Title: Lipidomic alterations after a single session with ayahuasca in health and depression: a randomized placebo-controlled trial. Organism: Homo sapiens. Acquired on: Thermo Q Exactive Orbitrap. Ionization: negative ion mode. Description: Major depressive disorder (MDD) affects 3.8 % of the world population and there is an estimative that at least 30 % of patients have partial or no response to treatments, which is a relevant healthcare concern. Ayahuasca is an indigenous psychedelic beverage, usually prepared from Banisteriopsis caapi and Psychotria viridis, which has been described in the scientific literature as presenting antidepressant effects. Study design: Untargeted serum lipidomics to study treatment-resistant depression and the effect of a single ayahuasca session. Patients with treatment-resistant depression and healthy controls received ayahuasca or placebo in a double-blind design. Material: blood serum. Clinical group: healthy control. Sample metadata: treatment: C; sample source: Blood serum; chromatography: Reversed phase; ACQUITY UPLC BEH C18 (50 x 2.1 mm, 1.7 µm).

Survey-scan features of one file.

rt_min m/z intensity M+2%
8.48 664.3210 1.5e5 -
8.48 389.1819 1.4e5 -
8.48 217.0168 1.2e5 -
8.48 159.1024 9.1e4 -
8.49 217.0126 3.0e5 -
8.49 157.0505 1.4e5 -
8.49 301.0774 1.3e5 -
8.49 535.4719 1.2e5 -
8.51 282.2521 2.0e5 -
8.51 466.5764 1.7e5 -
8.51 141.0615 1.5e5 -
8.51 243.1602 1.3e5 -
8.52 855.5917 2.2e5 -
8.52 495.3443 2.1e5 -
8.52 717.4618 1.9e5 -
8.52 657.3706 1.8e5 -
8.52 126.9050 1.8e5 -
8.52 336.9098 1.8e5 -
8.52 203.0292 1.6e5 -
8.52 354.0139 1.3e5 -
8.52 259.1187 1.2e5 -
8.52 360.0169 1.1e5 -
8.52 323.2198 9.8e4 -
8.53 418.9136 2.0e5 -
8.53 331.1765 1.5e5 -
8.53 224.0232 1.5e5 -
8.54 283.1554 1.9e5 -
8.54 446.2604 1.7e5 -
8.54 186.1135 1.0e5 -
8.55 228.2048 2.4e5 -
8.55 330.8927 2.0e5 -
8.55 203.9826 1.8e5 -
8.55 593.5148 1.6e5 -
8.55 421.2998 1.2e5 -
8.55 229.1079 1.1e5 -
8.57 659.5497 4.0e5 -
8.57 465.0336 3.9e5 -
8.57 414.8866 2.8e5 -
8.57 793.5674 2.6e5 -
8.57 264.1605 2.4e5 -
8.57 549.2946 2.0e5 -
8.57 517.2795 2.0e5 -
8.57 345.1555 1.9e5 -
8.57 329.1604 1.8e5 -
8.57 448.2910 1.6e5 -
8.57 413.2214 1.1e5 -
8.58 358.9457 2.0e5 -
8.58 463.3279 1.9e5 -
8.58 621.2972 1.5e5 -
8.58 442.9794 1.4e5 -
8.58 141.0920 1.2e5 -
8.58 257.2396 1.2e5 -
8.58 517.3017 1.0e5 -
8.58 280.9741 9.2e4 -
8.59 407.2648 3.3e5 -
8.59 394.9811 1.9e5 -
8.59 441.0175 1.8e5 -
8.59 603.3053 1.5e5 -
8.59 291.0074 1.5e5 -
8.59 180.0666 1.4e5 -
8.59 588.3074 1.4e5 -
8.59 201.0768 1.4e5 -
8.59 624.2352 1.3e5 -
8.60 141.0114 3.3e5 -
8.60 187.0975 2.0e5 -
8.60 685.5996 2.0e5 -
8.60 140.9721 1.6e5 -
8.60 841.5777 1.6e5 -
8.60 268.9014 1.5e5 -
8.60 287.0444 1.5e5 -
8.60 125.0970 1.3e5 -
8.60 217.1081 1.3e5 -
8.60 343.1755 1.3e5 -
8.60 778.5867 1.2e5 -
8.61 217.0129 3.6e5 -
8.61 463.2929 2.5e5 -
8.61 543.3207 1.7e5 -
8.61 255.1240 1.6e5 -
8.63 298.1563 1.5e5 -
8.63 127.0400 1.3e5 -
8.63 183.0328 1.3e5 -
8.63 253.1442 9.3e4 -
8.64 337.2359 4.1e5 -
8.64 141.0109 3.8e5 -
8.64 660.5534 2.6e5 -
8.64 331.1396 2.5e5 -
8.64 548.2972 1.9e5 -
8.64 437.0254 1.4e5 -
8.64 217.0894 1.3e5 -
8.64 479.3057 1.3e5 -
8.64 695.2458 1.3e5 -
8.64 328.9590 1.2e5 -
8.64 243.1600 1.1e5 -
8.65 242.1761 3.4e5 -
8.65 391.3156 3.2e5 -
8.65 371.1703 2.2e5 -
8.65 270.2522 1.9e5 -
8.65 347.1713 1.7e5 -
8.65 473.2824 1.4e5 -
8.65 134.8652 1.3e5 -
8.65 213.0153 1.2e5 -
8.65 298.2464 1.2e5 -
8.65 245.1029 1.1e5 -
8.66 423.3840 3.2e5 -
8.66 621.2623 2.1e5 -
8.66 203.0294 2.0e5 -
8.66 532.2857 1.7e5 -
8.66 558.3007 1.6e5 -
8.66 173.0454 1.1e5 -
8.67 412.8958 1.9e5 -
8.67 847.6261 1.7e5 -
8.67 593.5152 1.1e5 -
8.69 391.3056 3.3e5 -
8.69 417.3407 3.1e5 -
8.69 913.5562 1.8e5 -
8.69 816.5755 1.4e5 -
8.70 545.2833 3.6e5 -
8.70 200.9450 1.5e5 -
8.70 276.9431 1.5e5 -
8.70 155.1077 1.4e5 -
8.70 163.0400 1.4e5 -
8.70 271.2282 1.3e5 -
8.71 563.2750 3.5e5 -
8.71 625.2865 2.7e5 -
8.71 300.2623 2.1e5 -
8.71 931.5666 2.0e5 -
8.71 227.1652 1.6e5 -
8.71 387.3292 1.5e5 -
8.71 301.0771 1.2e5 -
8.71 137.0246 1.2e5 -
8.71 301.9804 1.1e5 -
8.71 345.1919 1.0e5 -
8.72 413.2212 2.0e5 -
8.72 408.2864 2.0e5 -
8.72 415.2332 1.8e5 -
8.72 239.1288 1.8e5 -
8.72 411.3483 1.6e5 -
8.72 201.0770 1.5e5 -
8.72 449.0990 1.5e5 -
8.72 633.4936 1.4e5 -
8.72 333.1551 1.1e5 -
8.72 285.1348 8.3e4 -
8.74 454.2915 3.6e5 -
8.74 637.3053 2.7e5 -
8.74 446.2605 2.2e5 -
8.74 640.2657 1.9e5 -
8.74 331.1759 1.5e5 -
8.74 403.2327 1.5e5 -
8.74 264.9463 1.4e5 -
8.74 496.3397 1.3e5 -
8.75 396.3477 4.1e5 -
8.75 465.3611 3.7e5 -
8.75 548.3136 2.7e5 -
8.75 846.6218 2.5e5 -
8.75 691.5599 2.4e5 -
8.75 377.0033 2.3e5 -
8.75 605.2496 2.0e5 -
8.75 663.5291 1.8e5 -
8.75 271.1189 1.8e5 -
8.75 407.1865 1.6e5 -
8.75 215.1288 1.6e5 -
8.75 517.3017 1.6e5 -
8.75 224.0233 1.5e5 -
8.75 159.9755 1.3e5 -
8.76 465.5810 4.1e5 -
8.76 217.0131 3.9e5 -
8.76 542.3002 3.0e5 -
8.76 379.2517 2.5e5 -
8.76 217.0877 1.8e5 -
8.76 357.1918 1.5e5 -
8.76 343.1758 1.5e5 -
8.76 200.1738 1.4e5 -
8.76 347.1710 1.3e5 -
8.76 745.4927 1.3e5 -
8.77 418.3245 1.1e5 -
8.77 126.9872 9.6e4 -
8.78 144.1110 2.0e5 -
8.78 580.3386 1.9e5 -
8.78 141.0246 1.7e5 -
8.78 276.9312 1.2e5 -
8.78 283.1552 1.1e5 -
8.78 271.2278 9.3e4 -
8.80 202.0291 3.7e5 -
8.80 465.2338 2.6e5 -
8.80 487.2091 2.2e5 -
8.80 543.3202 2.1e5 -
8.80 287.0443 1.8e5 -
8.80 269.0132 1.4e5 -
8.80 192.1393 1.2e5 -
8.80 245.9967 1.2e5 -
8.81 297.2799 3.0e5 -
8.81 517.2660 2.6e5 -
8.81 401.2184 2.3e5 -
8.81 463.3284 2.2e5 -
8.81 698.3295 1.8e5 -
8.81 125.0971 1.8e5 -
8.81 466.5830 1.5e5 -
8.82 861.5494 1.9e5 -
8.82 116.5792 1.8e5 -
8.82 509.3338 1.5e5 -
